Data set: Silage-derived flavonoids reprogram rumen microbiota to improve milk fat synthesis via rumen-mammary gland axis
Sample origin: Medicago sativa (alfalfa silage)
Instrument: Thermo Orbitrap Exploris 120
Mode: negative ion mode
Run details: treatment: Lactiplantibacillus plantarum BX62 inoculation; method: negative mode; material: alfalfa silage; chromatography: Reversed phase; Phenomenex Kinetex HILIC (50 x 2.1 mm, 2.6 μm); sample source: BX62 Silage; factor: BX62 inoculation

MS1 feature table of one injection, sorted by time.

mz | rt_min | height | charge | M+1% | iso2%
519.2068 | 3.54 | 3.6e6 | - | - | -
877.4604 | 3.54 | 2.4e6 | - | - | -
347.1762 | 3.54 | 1.9e6 | - | - | -
957.9980 | 3.54 | 1.8e6 | - | - | -
430.2256 | 3.54 | 1.8e6 | - | - | -
435.1860 | 3.54 | 1.6e6 | - | - | -
452.1655 | 3.54 | 1.2e6 | - | - | -
825.2011 | 3.54 | 1.2e6 | - | - | -
474.2508 | 3.54 | 9.8e5 | - | - | -
384.2371 | 3.54 | 7.3e6 | 1 | 25 | -
675.1324 | 3.54 | 6.6e6 | 1 | 39 | -
304.1207 | 3.54 | 3.9e6 | - | - | -
342.1994 | 3.54 | 2.0e6 | - | - | -
449.1462 | 3.54 | 1.7e6 | - | - | -
272.1851 | 3.54 | 1.7e6 | - | - | -
285.0752 | 3.54 | 1.5e6 | - | - | -
374.1615 | 3.54 | 1.4e6 | - | - | -
599.2133 | 3.54 | 1.4e6 | - | - | -
657.2889 | 3.54 | 1.3e6 | - | - | -
465.0809 | 3.54 | 9.6e5 | - | - | -
456.2581 | 3.55 | 5.9e6 | 1 | 24 | -
230.1386 | 3.55 | 3.4e6 | - | - | -
601.1324 | 3.55 | 2.5e6 | 1 | 32 | -
257.1020 | 3.55 | 1.8e6 | - | - | -
507.0912 | 3.55 | 1.6e6 | - | - | -
521.2583 | 3.55 | 1.3e6 | - | - | -
609.2637 | 3.55 | 1.3e6 | - | - | -
344.2424 | 3.55 | 1.2e6 | - | - | -
399.2678 | 3.55 | 9.5e5 | - | - | -
431.2270 | 3.55 | 9.4e5 | - | - | -
343.0441 | 3.56 | 6.0e6 | 1 | 18 | -
1011.2156 | 3.56 | 5.9e6 | 1 | 64 | 22
421.3159 | 3.56 | 3.9e6 | 1 | 26 | -
165.0548 | 3.56 | 2.7e6 | - | - | -
397.2699 | 3.56 | 2.3e6 | - | - | -
313.0706 | 3.56 | 1.8e6 | - | - | -
293.1022 | 3.56 | 1.3e6 | - | - | -
355.1745 | 3.56 | 1.3e6 | - | - | -
711.1097 | 3.56 | 1.2e6 | - | - | -
625.7774 | 3.56 | 1.1e6 | - | - | -
